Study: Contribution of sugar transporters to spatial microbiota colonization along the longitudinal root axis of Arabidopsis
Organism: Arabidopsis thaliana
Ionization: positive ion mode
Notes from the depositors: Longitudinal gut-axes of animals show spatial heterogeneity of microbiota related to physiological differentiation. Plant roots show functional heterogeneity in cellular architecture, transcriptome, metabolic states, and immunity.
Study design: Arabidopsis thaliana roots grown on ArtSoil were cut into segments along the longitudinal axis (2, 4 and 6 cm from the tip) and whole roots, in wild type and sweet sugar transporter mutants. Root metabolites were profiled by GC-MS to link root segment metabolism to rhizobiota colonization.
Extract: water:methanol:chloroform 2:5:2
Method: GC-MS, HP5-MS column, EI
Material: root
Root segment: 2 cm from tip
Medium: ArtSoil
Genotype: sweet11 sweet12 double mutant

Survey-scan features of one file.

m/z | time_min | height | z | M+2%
181.1 | 23.92 | 2.4e3 | - | -
200.1 | 23.92 | 2.3e3 | - | -
92.0 | 23.92 | 2.3e3 | - | -
139.1 | 23.92 | 2.3e3 | - | -
141.1 | 23.92 | 2.2e3 | - | -
101.0 | 23.92 | 2.1e3 | - | -
183.1 | 23.92 | 2.1e3 | - | -
243.1 | 23.92 | 1.9e3 | - | -
182.1 | 23.92 | 1.8e3 | - | -
190.1 | 23.92 | 1.7e3 | - | -
167.0 | 23.92 | 1.6e3 | - | -
168.0 | 23.92 | 1.4e3 | - | -
250.0 | 23.92 | 1.3e3 | - | -
165.9 | 23.92 | 1.2e3 | - | -
198.1 | 23.92 | 1.1e3 | - | -
184.0 | 23.92 | 1.1e3 | - | -
91.1 | 23.92 | 9.5e3 | - | -
97.1 | 23.92 | 8.2e3 | - | -
123.1 | 23.92 | 8.1e3 | 1 | -
155.1 | 23.92 | 7.1e3 | - | -
117.0 | 23.92 | 7.0e3 | - | -
146.1 | 23.92 | 6.9e3 | - | -
175.1 | 23.92 | 6.8e3 | - | -
215.2 | 23.92 | 6.6e3 | - | -
355.2 | 23.92 | 5.6e3 | - | -
303.3 | 23.92 | 5.4e3 | 1 | -
134.0 | 23.92 | 5.3e3 | - | -
162.1 | 23.92 | 4.6e3 | - | -
132.0 | 23.92 | 4.6e3 | - | -
106.1 | 23.92 | 4.3e3 | - | -
187.1 | 23.92 | 4.1e3 | - | -
245.2 | 23.92 | 4.1e3 | - | -
261.2 | 23.92 | 4.0e3 | 1 | 16
247.2 | 23.92 | 4.0e3 | - | -
259.2 | 23.92 | 3.7e3 | - | -
214.1 | 23.92 | 3.6e3 | - | -
99.1 | 23.92 | 3.6e3 | - | -
110.1 | 23.92 | 3.3e3 | - | -
136.0 | 23.92 | 3.3e3 | - | -
228.1 | 23.92 | 3.2e3 | - | -
179.1 | 23.92 | 3.1e3 | - | -
118.0 | 23.92 | 2.9e3 | - | -
227.1 | 23.92 | 2.8e3 | - | -
150.1 | 23.92 | 2.8e3 | - | -
287.2 | 23.92 | 2.6e3 | - | -
113.0 | 23.92 | 2.5e3 | - | -
235.1 | 23.92 | 2.5e3 | - | -
288.2 | 23.92 | 2.4e3 | - | -
395.3 | 23.92 | 2.3e3 | - | -
233.1 | 23.92 | 2.3e3 | - | -
89.0 | 23.92 | 1.9e3 | - | -
142.0 | 23.92 | 1.9e3 | - | -
216.1 | 23.92 | 1.9e3 | - | -
211.0 | 23.92 | 1.9e3 | - | -
301.2 | 23.92 | 1.7e3 | - | -
367.3 | 23.92 | 1.5e3 | - | -
345.1 | 23.92 | 1.5e3 | - | -
353.2 | 23.92 | 1.5e3 | - | -
72.0 | 23.92 | 1.5e3 | - | -
260.1 | 23.92 | 1.4e3 | - | -
485.5 | 23.92 | 1.4e3 | - | -
202.1 | 23.92 | 1.3e3 | - | -
68.0 | 23.92 | 1.2e3 | - | -
170.0 | 23.92 | 1.2e3 | - | -
339.1 | 23.92 | 1.1e3 | - | -
220.1 | 23.92 | 1.1e3 | - | -
313.0 | 23.92 | 1.1e3 | - | -
471.4 | 23.93 | 7.4e3 | 1 | 11
203.1 | 23.93 | 7.3e3 | - | -
83.1 | 23.93 | 7.3e3 | - | -
67.0 | 23.93 | 6.8e3 | - | -
329.2 | 23.93 | 5.7e3 | 1 | -
171.1 | 23.93 | 4.9e3 | - | -
201.1 | 23.93 | 4.8e3 | - | -
199.1 | 23.93 | 4.7e3 | - | -
125.1 | 23.93 | 4.6e3 | - | -
151.1 | 23.93 | 4.4e3 | - | -
158.1 | 23.93 | 4.2e3 | - | -
354.3 | 23.93 | 3.9e3 | - | -
115.0 | 23.93 | 3.7e3 | - | -
302.2 | 23.93 | 3.1e3 | - | -
273.2 | 23.93 | 3.0e3 | - | -
231.2 | 23.93 | 2.5e3 | - | -
178.0 | 23.93 | 2.4e3 | - | -
128.0 | 23.93 | 2.2e3 | - | -
116.0 | 23.93 | 2.1e3 | - | -
80.0 | 23.93 | 1.9e3 | - | -
176.1 | 23.93 | 1.8e3 | - | -
239.0 | 23.93 | 1.7e3 | - | -
194.0 | 23.93 | 1.7e3 | - | -
248.2 | 23.93 | 1.6e3 | - | -
232.0 | 23.93 | 1.5e3 | - | -
297.1 | 23.93 | 1.5e3 | - | -
289.2 | 23.93 | 1.4e3 | - | -
284.1 | 23.93 | 1.4e3 | - | -
186.1 | 23.93 | 1.4e3 | - | -
271.0 | 23.93 | 1.3e3 | - | -
180.0 | 23.93 | 1.3e3 | - | -
138.1 | 23.93 | 1.2e3 | - | -
291.1 | 23.93 | 1.2e3 | 1 | -
174.1 | 23.93 | 3.2e3 | - | -
241.1 | 23.93 | 2.6e3 | - | -
484.4 | 23.93 | 1.4e3 | - | -
230.0 | 23.93 | 1.3e3 | - | -
406.0 | 23.93 | 1.1e3 | - | -
195.0 | 23.93 | 2.9e3 | - | -
126.0 | 23.93 | 2.4e3 | - | -
196.1 | 23.93 | 2.1e3 | - | -
153.1 | 23.93 | 1.5e3 | - | -
246.1 | 23.93 | 1.3e3 | - | -
137.0 | 24.10 | 1.1e3 | - | -
503.1 | 24.19 | 1.1e3 | - | -
222.0 | 24.19 | 1.6e3 | - | -
221.1 | 24.20 | 5.2e3 | - | -
361.1 | 24.20 | 1.1e3 | - | -
299.1 | 24.23 | 1.3e3 | - | -
156.0 | 24.24 | 1.8e3 | - | -
299.0 | 24.29 | 1.7e3 | - | -
285.0 | 24.30 | 1.2e3 | - | -
315.0 | 24.30 | 1.9e3 | - | -
361.1 | 24.31 | 1.5e3 | - | -
206.0 | 24.33 | 1.2e3 | - | -
67.0 | 24.35 | 2.0e3 | - | -
369.1 | 24.36 | 1.4e3 | - | -
503.1 | 24.37 | 1.2e3 | - | -
295.0 | 24.38 | 1.8e3 | - | -
205.9 | 24.40 | 1.2e3 | - | -
575.2 | 24.57 | 1.9e3 | 1 | -
206.0 | 24.58 | 1.1e3 | - | -
279.0 | 24.66 | 1.1e3 | - | -
268.0 | 24.66 | 2.0e3 | - | -
403.0 | 24.67 | 1.2e3 | - | -
371.1 | 24.67 | 1.1e3 | 1 | -
415.0 | 24.67 | 2.1e3 | 1 | -
296.0 | 24.67 | 2.0e3 | - | -
324.9 | 24.67 | 1.7e3 | - | -
505.1 | 24.67 | 1.3e3 | 1 | 27
369.1 | 24.68 | 3.0e3 | 1 | -
400.9 | 24.68 | 1.8e3 | 1 | -
297.0 | 24.68 | 1.6e3 | - | -
503.1 | 24.68 | 3.8e3 | 1 | -
431.1 | 24.68 | 3.5e3 | 1 | 19
295.1 | 24.68 | 5.4e3 | - | -
193.9 | 24.68 | 1.2e3 | - | -
125.0 | 24.83 | 1.2e3 | - | -
156.0 | 24.84 | 1.6e3 | - | -
156.9 | 24.87 | 1.1e3 | - | -
165.9 | 24.88 | 1.1e3 | - | -
236.0 | 24.94 | 1.4e3 | - | -
189.0 | 24.96 | 1.8e3 | - | -
313.1 | 24.97 | 1.1e3 | - | -
97.0 | 24.97 | 2.9e3 | - | -
156.0 | 24.98 | 1.9e3 | - | -
157.9 | 24.98 | 1.2e3 | - | -
315.0 | 25.05 | 1.1e3 | - | -
158.0 | 25.07 | 1.4e3 | - | -
88.9 | 25.08 | 1.4e3 | - | -
97.0 | 25.13 | 2.8e3 | - | -
132.1 | 25.16 | 1.1e3 | - | -
297.1 | 25.17 | 1.7e3 | - | -
313.0 | 25.32 | 1.2e3 | - | -
157.9 | 25.44 | 1.2e3 | - | -
284.0 | 25.44 | 1.1e3 | - | -
239.0 | 25.44 | 1.5e3 | - | -
99.0 | 25.45 | 1.2e3 | - | -
201.0 | 25.46 | 1.2e3 | - | -
129.0 | 25.47 | 8.9e3 | - | -
385.3 | 25.47 | 3.1e3 | 1 | -
262.1 | 25.47 | 1.7e3 | - | -
313.2 | 25.48 | 2.6e3 | - | -
130.0 | 25.48 | 2.4e3 | - | -
98.0 | 25.48 | 1.4e3 | - | -
100.9 | 25.48 | 1.4e3 | - | -
145.0 | 25.48 | 2.6e3 | - | -
408.2 | 25.49 | 1.1e3 | - | -
177.9 | 25.49 | 1.3e3 | - | -
104.0 | 25.49 | 1.2e3 | - | -
156.9 | 25.50 | 1.1e3 | - | -
97.0 | 25.50 | 2.9e3 | - | -
151.0 | 25.50 | 1.5e3 | - | -
315.0 | 25.50 | 1.5e3 | - | -
85.0 | 25.51 | 2.2e3 | - | -
154.0 | 25.67 | 1.1e3 | - | -
257.0 | 25.69 | 1.2e3 | - | -
183.1 | 25.70 | 1.3e3 | - | -
157.9 | 25.70 | 1.3e3 | - | -
385.2 | 25.78 | 1.4e3 | - | -
315.0 | 25.79 | 1.3e3 | - | -
403.0 | 25.82 | 1.3e3 | 1 | -
108.0 | 25.83 | 1.2e3 | - | -
369.1 | 25.83 | 2.5e3 | - | -
219.0 | 25.83 | 2.4e3 | - | -
400.9 | 25.83 | 1.8e3 | - | -
206.0 | 25.83 | 1.3e3 | - | -
342.0 | 25.83 | 2.2e3 | - | -
279.0 | 25.83 | 1.3e3 | - | -
297.1 | 25.84 | 1.7e3 | - | -
505.1 | 25.84 | 1.2e3 | 1 | -
370.1 | 25.84 | 1.2e3 | - | -
429.1 | 25.84 | 7.6e3 | 1 | -
295.1 | 25.84 | 4.3e3 | - | -
503.1 | 25.84 | 2.8e3 | 1 | -
431.1 | 25.84 | 2.4e3 | 1 | 17
296.0 | 25.85 | 1.6e3 | - | -
415.0 | 25.85 | 2.0e3 | - | -
193.9 | 25.86 | 1.2e3 | - | -
97.0 | 25.88 | 2.5e3 | - | -
157.9 | 25.88 | 1.4e3 | - | -
156.9 | 25.90 | 1.1e3 | - | -
86.9 | 25.91 | 1.5e3 | - | -
291.0 | 25.93 | 1.2e3 | - | -
316.2 | 25.93 | 7.2e3 | - | -
190.0 | 25.93 | 1.2e3 | - | -
367.1 | 25.93 | 1.1e3 | - | -
175.1 | 25.94 | 3.2e3 | - | -
146.0 | 25.95 | 1.2e3 | - | -
156.0 | 26.02 | 1.9e3 | - | -
97.0 | 26.12 | 3.0e3 | - | -
125.0 | 26.12 | 1.3e3 | - | -
267.9 | 26.13 | 1.4e3 | - | -
97.0 | 26.14 | 2.3e3 | - | -
151.0 | 26.17 | 1.3e3 | - | -
156.0 | 26.25 | 1.3e3 | - | -
297.0 | 26.25 | 1.1e3 | - | -
206.0 | 26.25 | 1.6e3 | - | -
361.1 | 26.32 | 1.5e3 | - | -
203.0 | 26.33 | 1.1e3 | - | -
145.0 | 26.34 | 1.3e3 | - | -
156.9 | 26.36 | 1.1e3 | - | -
97.0 | 26.38 | 3.0e3 | - | -
397.3 | 26.40 | 2.2e3 | - | -
206.0 | 26.43 | 1.3e3 | - | -
204.1 | 26.43 | 5.5e3 | - | -
97.0 | 26.48 | 2.1e3 | - | -
156.1 | 26.52 | 1.2e3 | - | -
165.2 | 26.57 | 1.5e3 | - | -
206.0 | 26.68 | 1.2e3 | - | -
183.1 | 26.68 | 1.9e3 | - | -
158.0 | 26.71 | 1.2e3 | - | -
257.0 | 26.81 | 1.1e3 | - | -
